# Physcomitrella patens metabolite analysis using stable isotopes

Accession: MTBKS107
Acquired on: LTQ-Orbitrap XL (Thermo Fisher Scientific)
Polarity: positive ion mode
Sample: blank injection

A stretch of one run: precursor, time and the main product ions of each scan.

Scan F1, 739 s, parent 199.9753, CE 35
74.048, 93 / 100.113, 32 / 159.086, 999 / 176.867, 38

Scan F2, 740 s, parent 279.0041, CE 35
149.085, 165 / 166.972, 91 / 193.173, 50 / 201.181, 60 / 204.898, 647 / 221.082, 41 /
235.088, 55 / 237.906, 999 / 260.900, 279 / 263.142, 51

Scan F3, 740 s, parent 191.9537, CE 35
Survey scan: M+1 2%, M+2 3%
176.930, 999

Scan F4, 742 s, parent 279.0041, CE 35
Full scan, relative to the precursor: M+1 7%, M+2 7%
149.114, 141 / 167.000, 72 / 204.906, 416 / 221.141, 33 / 235.177, 33 / 237.811, 999 /
238.981, 84 / 260.188, 50 / 260.909, 158 / 262.065, 28

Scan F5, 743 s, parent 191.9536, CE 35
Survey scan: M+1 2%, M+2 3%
176.934, 999

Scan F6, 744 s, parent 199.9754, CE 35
74.099, 82 / 100.129, 27 / 158.981, 999 / 176.820, 42

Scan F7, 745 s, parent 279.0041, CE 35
149.069, 175 / 167.053, 61 / 201.232, 55 / 204.888, 670 / 207.069, 27 / 221.200, 30 /
235.067, 82 / 237.981, 999 / 261.012, 202 / 263.032, 24

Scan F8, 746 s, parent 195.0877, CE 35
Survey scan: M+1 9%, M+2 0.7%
111.105, 23 / 134.086, 23 / 138.139, 380 / 139.069, 999 / 152.125, 35 / 154.959, 934 /
168.111, 23 / 172.961, 41 / 178.168, 187 / 180.962, 24

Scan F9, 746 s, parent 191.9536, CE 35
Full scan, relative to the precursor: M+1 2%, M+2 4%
176.982, 999

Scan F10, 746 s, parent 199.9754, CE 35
74.079, 77 / 158.969, 999 / 176.971, 32

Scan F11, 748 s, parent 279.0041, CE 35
149.044, 125 / 167.133, 53 / 192.990, 46 / 201.090, 55 / 204.907, 480 / 235.126, 51 /
237.898, 999 / 255.119, 46 / 255.736, 87 / 260.762, 243

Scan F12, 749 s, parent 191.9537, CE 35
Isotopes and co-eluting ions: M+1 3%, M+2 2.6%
176.946, 999

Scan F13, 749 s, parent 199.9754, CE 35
74.079, 83 / 100.119, 29 / 159.043, 999 / 176.860, 43

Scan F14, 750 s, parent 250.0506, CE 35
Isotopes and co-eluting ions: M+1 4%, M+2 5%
115.025, 41 / 173.023, 125 / 209.017, 999 / 210.039, 105 / 226.890, 246 / 231.028, 38 /
231.916, 45 / 233.002, 136 / 234.831, 533 / 235.847, 43

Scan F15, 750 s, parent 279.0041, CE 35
149.037, 197 / 166.993, 75 / 201.124, 61 / 204.997, 635 / 221.116, 33 / 235.124, 45 /
237.846, 999 / 255.904, 60 / 261.048, 152 / 264.063, 42

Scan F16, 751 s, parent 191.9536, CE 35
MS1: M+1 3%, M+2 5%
176.944, 999

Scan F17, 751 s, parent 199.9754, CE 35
74.083, 83 / 100.093, 28 / 158.941, 999 / 176.813, 47

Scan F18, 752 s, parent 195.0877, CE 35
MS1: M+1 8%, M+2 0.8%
90.109, 27 / 133.108, 21 / 134.049, 30 / 138.117, 347 / 152.107, 53 / 154.980, 999 /
168.089, 20 / 173.056, 25 / 178.071, 159 / 179.058, 61

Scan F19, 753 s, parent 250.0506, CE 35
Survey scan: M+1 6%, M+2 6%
115.013, 52 / 173.009, 135 / 209.054, 999 / 210.031, 105 / 226.850, 225 / 231.112, 47 /
232.197, 53 / 233.011, 140 / 234.076, 65 / 234.980, 468

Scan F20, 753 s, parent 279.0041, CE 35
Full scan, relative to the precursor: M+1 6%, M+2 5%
149.138, 200 / 167.207, 63 / 193.124, 34 / 201.183, 53 / 205.032, 502 / 221.107, 39 /
235.102, 67 / 237.890, 999 / 261.010, 174 / 263.968, 42

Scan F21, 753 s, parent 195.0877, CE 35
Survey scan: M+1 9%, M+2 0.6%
111.051, 46 / 138.109, 330 / 139.093, 919 / 151.187, 21 / 152.085, 25 / 154.994, 999 /
172.929, 29 / 178.023, 164 / 179.027, 83

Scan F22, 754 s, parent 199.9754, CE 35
100.126, 30 / 158.952, 999 / 176.791, 38 / 182.192, 20

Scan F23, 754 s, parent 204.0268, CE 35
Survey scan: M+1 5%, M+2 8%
163.002, 999 / 176.216, 21 / 180.944, 259 / 187.140, 37

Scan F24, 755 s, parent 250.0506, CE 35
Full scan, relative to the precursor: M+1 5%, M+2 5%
114.999, 52 / 173.059, 142 / 209.023, 999 / 210.095, 92 / 226.860, 235 / 231.087, 45 /
232.005, 41 / 233.028, 148 / 234.273, 115 / 234.932, 470

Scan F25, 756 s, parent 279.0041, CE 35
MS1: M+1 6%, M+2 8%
149.140, 203 / 167.026, 74 / 193.024, 59 / 201.101, 56 / 204.943, 767 / 221.124, 41 /
235.073, 39 / 237.855, 999 / 260.983, 203 / 263.081, 38

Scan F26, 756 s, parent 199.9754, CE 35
74.093, 89 / 100.076, 23 / 158.987, 999 / 176.854, 43

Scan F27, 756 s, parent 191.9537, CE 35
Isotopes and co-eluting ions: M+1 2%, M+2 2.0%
177.007, 999

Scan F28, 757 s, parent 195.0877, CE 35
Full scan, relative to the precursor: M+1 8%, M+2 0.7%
111.042, 20 / 138.131, 293 / 139.054, 846 / 150.925, 23 / 152.127, 29 / 154.938, 999 /
172.972, 36 / 178.010, 166 / 179.060, 53

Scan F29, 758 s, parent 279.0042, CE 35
149.130, 207 / 166.989, 92 / 193.038, 38 / 201.170, 78 / 204.960, 628 / 222.986, 40 /
235.058, 56 / 237.913, 999 / 255.747, 133 / 261.074, 194

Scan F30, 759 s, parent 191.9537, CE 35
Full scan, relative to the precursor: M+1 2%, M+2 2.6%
176.982, 999

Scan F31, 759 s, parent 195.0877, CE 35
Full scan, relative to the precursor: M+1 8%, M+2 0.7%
138.165, 394 / 139.112, 946 / 152.112, 30 / 154.936, 999 / 172.997, 45 / 178.049, 196 /
179.020, 56

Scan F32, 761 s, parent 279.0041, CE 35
149.115, 193 / 167.071, 69 / 201.117, 61 / 204.925, 510 / 221.077, 45 / 235.075, 48 /
237.842, 999 / 255.870, 83 / 260.869, 246 / 263.050, 48

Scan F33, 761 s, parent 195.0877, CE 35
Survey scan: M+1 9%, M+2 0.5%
111.048, 33 / 138.044, 295 / 139.131, 880 / 152.093, 31 / 154.947, 999 / 173.085, 58 /
178.011, 164 / 179.069, 55

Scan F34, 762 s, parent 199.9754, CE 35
74.036, 93 / 159.010, 999 / 176.826, 45

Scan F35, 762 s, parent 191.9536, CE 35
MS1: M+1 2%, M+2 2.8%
176.960, 999

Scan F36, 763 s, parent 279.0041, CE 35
149.059, 129 / 167.089, 54 / 204.901, 389 / 235.174, 34 / 237.012, 144 / 237.933, 999 /
239.019, 69 / 255.061, 37 / 255.719, 71 / 261.014, 177

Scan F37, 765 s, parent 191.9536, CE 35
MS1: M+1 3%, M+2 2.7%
176.968, 999

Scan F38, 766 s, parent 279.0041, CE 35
149.055, 265 / 167.037, 72 / 192.997, 54 / 201.192, 49 / 204.221, 74 / 204.969, 662 /
237.970, 999 / 251.019, 49 / 260.911, 246 / 263.175, 56

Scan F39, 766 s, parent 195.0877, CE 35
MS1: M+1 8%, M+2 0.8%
89.059, 23 / 134.063, 26 / 139.185, 851 / 151.083, 34 / 151.998, 34 / 154.931, 999 /
172.883, 32 / 178.004, 216 / 179.221, 52

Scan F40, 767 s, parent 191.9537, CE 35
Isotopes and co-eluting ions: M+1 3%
176.965, 999

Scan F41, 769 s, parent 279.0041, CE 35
149.152, 132 / 166.991, 69 / 193.185, 43 / 201.061, 61 / 205.096, 440 / 235.148, 50 /
237.876, 999 / 255.216, 31 / 255.841, 62 / 260.872, 218

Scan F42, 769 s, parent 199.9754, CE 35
100.127, 20 / 158.985, 999 / 177.027, 39

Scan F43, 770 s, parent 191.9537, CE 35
176.924, 999

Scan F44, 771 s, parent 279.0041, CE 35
149.087, 170 / 167.065, 43 / 193.181, 48 / 201.205, 54 / 205.026, 576 / 221.122, 51 /
237.892, 999 / 255.852, 123 / 261.069, 130 / 262.791, 51

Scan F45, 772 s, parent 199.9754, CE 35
100.136, 37 / 158.960, 999 / 176.881, 41

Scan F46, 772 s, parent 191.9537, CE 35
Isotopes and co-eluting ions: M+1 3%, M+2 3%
176.967, 999

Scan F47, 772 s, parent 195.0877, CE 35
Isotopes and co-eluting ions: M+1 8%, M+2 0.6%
139.115, 831 / 151.101, 20 / 152.102, 34 / 155.027, 999 / 172.931, 49 / 178.137, 172 /
179.193, 68

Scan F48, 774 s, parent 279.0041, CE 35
149.148, 171 / 167.028, 57 / 193.052, 37 / 201.161, 45 / 204.928, 607 / 221.037, 30 /
235.039, 45 / 237.838, 999 / 260.912, 205 / 262.897, 42

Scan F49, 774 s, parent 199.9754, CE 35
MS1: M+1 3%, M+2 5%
74.108, 62 / 100.060, 28 / 159.003, 999

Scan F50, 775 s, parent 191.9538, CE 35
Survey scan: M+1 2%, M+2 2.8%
177.026, 999

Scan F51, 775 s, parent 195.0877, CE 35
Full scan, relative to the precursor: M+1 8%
134.048, 29 / 138.167, 285 / 139.158, 925 / 151.075, 21 / 152.095, 24 / 154.934, 999 /
173.135, 26 / 177.987, 151 / 179.096, 32

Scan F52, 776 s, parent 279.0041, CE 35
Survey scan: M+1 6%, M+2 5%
149.090, 186 / 167.006, 51 / 201.151, 75 / 205.018, 578 / 235.082, 61 / 237.786, 999 /
255.164, 65 / 255.916, 50 / 260.944, 241 / 262.951, 47

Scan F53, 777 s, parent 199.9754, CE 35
74.054, 75 / 100.108, 27 / 159.050, 999 / 176.840, 44

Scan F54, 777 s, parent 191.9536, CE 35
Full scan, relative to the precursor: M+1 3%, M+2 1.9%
176.972, 999

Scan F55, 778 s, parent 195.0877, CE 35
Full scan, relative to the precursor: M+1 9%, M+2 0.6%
138.087, 406 / 139.102, 942 / 152.039, 39 / 154.957, 999 / 159.899, 23 / 172.989, 43 /
178.021, 190 / 179.124, 60

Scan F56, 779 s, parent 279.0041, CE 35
149.177, 204 / 167.120, 44 / 193.225, 52 / 201.196, 59 / 204.978, 561 / 235.121, 41 /
237.900, 999 / 255.826, 92 / 260.822, 218 / 263.028, 42

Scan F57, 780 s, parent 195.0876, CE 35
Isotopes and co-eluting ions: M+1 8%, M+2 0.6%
134.105, 26 / 138.096, 348 / 139.102, 860 / 151.170, 29 / 152.118, 27 / 154.929, 999 /
172.972, 48 / 178.061, 173 / 179.157, 66

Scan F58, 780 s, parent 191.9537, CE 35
176.973, 999

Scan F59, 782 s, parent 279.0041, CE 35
149.134, 165 / 167.175, 53 / 201.184, 76 / 204.978, 599 / 235.080, 75 / 237.946, 999 /
255.014, 31 / 260.861, 204 / 263.098, 48 / 264.092, 31

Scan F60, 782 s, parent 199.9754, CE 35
74.080, 90 / 100.063, 34 / 159.054, 999 / 177.010, 35

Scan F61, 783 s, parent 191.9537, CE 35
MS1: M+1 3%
176.985, 999

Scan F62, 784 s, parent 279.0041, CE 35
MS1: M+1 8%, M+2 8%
149.128, 184 / 167.010, 74 / 193.216, 33 / 201.133, 37 / 205.054, 503 / 235.107, 60 /
237.842, 999 / 255.753, 77 / 260.925, 182 / 264.060, 32

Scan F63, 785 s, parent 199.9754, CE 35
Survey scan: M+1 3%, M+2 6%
74.093, 71 / 100.137, 24 / 158.979, 999

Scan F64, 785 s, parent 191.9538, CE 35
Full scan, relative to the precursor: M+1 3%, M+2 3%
176.938, 999

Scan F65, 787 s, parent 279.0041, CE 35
149.103, 181 / 166.933, 88 / 193.139, 35 / 201.079, 49 / 204.910, 635 / 221.058, 39 /
235.020, 82 / 237.945, 999 / 260.883, 212 / 263.182, 55

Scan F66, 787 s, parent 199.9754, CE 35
74.082, 85 / 158.982, 999 / 176.802, 44

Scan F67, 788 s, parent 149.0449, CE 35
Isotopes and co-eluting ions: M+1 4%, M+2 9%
107.077, 25 / 133.053, 999

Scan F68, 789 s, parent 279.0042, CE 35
149.062, 175 / 167.024, 47 / 193.030, 33 / 201.249, 42 / 204.955, 625 / 234.837, 40 /
237.905, 999 / 251.099, 28 / 255.754, 83 / 260.922, 250

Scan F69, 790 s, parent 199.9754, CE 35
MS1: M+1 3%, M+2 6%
74.146, 89 / 100.163, 38 / 158.947, 999 / 176.997, 38

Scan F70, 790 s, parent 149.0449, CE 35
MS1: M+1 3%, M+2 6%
121.090, 30 / 133.022, 999

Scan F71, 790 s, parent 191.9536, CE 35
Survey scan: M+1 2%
176.983, 999

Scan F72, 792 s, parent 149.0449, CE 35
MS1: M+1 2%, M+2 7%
104.065, 48 / 108.978, 65 / 121.143, 36 / 131.090, 22 / 132.014, 52 / 133.043, 999 /
134.058, 116

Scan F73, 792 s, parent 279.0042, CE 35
149.103, 176 / 166.878, 60 / 192.973, 41 / 201.232, 54 / 204.959, 710 / 221.270, 43 /
235.079, 51 / 237.884, 999 / 255.859, 108 / 260.812, 235

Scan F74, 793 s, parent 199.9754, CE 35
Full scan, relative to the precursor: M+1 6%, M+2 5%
158.957, 999 / 176.821, 43

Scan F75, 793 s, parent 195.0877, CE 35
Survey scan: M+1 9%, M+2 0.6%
111.119, 21 / 134.084, 32 / 138.125, 284 / 139.111, 793 / 154.931, 999 / 164.190, 20 /
172.958, 36 / 175.829, 23 / 178.034, 198 / 179.094, 59

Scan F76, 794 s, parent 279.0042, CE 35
149.099, 184 / 167.087, 57 / 193.207, 56 / 201.103, 40 / 204.864, 568 / 235.102, 57 /
238.003, 999 / 255.949, 64 / 260.902, 294 / 263.110, 32

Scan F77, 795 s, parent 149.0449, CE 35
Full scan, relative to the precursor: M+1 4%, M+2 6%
107.120, 22 / 121.150, 32 / 131.183, 21 / 133.053, 999

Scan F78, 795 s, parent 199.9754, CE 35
100.088, 30 / 158.946, 999 / 176.884, 32

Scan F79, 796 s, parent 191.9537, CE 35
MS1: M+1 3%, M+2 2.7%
176.980, 999

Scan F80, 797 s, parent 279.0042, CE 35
149.139, 166 / 167.111, 61 / 201.070, 33 / 204.989, 529 / 221.165, 47 / 235.006, 51 /
237.879, 999 / 251.261, 35 / 255.769, 67 / 260.941, 228

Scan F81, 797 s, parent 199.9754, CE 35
100.135, 24 / 158.968, 999 / 176.913, 46

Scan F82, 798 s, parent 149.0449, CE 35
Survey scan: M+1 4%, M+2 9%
121.145, 60 / 133.062, 999

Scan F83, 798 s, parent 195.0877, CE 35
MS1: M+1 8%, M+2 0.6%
138.074, 247 / 139.076, 871 / 151.988, 20 / 154.956, 999 / 172.974, 30 / 178.026, 164

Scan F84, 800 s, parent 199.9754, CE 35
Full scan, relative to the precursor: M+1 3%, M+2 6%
74.060, 68 / 100.127, 27 / 158.993, 999 / 176.857, 47

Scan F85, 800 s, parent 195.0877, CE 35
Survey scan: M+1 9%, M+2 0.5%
138.054, 264 / 139.084, 951 / 152.098, 25 / 155.036, 999 / 168.022, 25 / 173.031, 41 /
178.001, 217 / 179.198, 72

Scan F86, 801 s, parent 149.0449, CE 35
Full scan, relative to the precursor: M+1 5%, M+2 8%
107.167, 22 / 121.151, 58 / 131.099, 27 / 133.022, 999

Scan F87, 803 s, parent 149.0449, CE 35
107.107, 30 / 121.157, 57 / 133.027, 999

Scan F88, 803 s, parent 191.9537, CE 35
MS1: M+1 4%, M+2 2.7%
176.928, 999

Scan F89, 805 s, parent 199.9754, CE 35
74.053, 75 / 100.010, 28 / 158.995, 999 / 176.983, 32

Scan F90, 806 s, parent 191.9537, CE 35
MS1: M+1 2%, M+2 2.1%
176.937, 999

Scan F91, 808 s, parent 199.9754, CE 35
74.111, 70 / 100.165, 23 / 159.001, 999 / 176.882, 43

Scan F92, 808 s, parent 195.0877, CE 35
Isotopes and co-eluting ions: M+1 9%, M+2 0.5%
90.096, 20 / 111.112, 26 / 138.105, 352 / 139.074, 894 / 151.169, 35 / 151.953, 41 /
155.017, 999 / 173.081, 56 / 178.034, 171 / 179.073, 93

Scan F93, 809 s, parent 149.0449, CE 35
93.124, 24 / 107.103, 22 / 121.138, 55 / 131.079, 28 / 133.003, 999

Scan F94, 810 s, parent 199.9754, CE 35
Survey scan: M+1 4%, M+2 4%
74.056, 74 / 100.156, 38 / 158.941, 999 / 176.776, 47

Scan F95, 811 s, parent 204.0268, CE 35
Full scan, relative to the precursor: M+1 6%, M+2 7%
163.027, 999 / 181.054, 257 / 187.041, 24

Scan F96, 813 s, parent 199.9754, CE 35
158.991, 999 / 176.797, 40

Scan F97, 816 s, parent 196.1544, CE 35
138.099, 320 / 139.166, 985 / 151.108, 58 / 152.152, 45 / 154.985, 999 / 172.811, 55 /
178.068, 132 / 179.103, 106 / 181.052, 23

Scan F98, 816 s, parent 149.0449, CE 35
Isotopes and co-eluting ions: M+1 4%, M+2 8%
121.080, 55 / 133.055, 999

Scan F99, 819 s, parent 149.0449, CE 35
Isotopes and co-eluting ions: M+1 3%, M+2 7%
107.199, 22 / 121.197, 62 / 133.102, 999

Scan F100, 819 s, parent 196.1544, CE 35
89.120, 23 / 138.123, 321 / 139.126, 787 / 151.150, 27 / 155.014, 999 / 172.992, 67 /
178.029, 189 / 179.142, 63
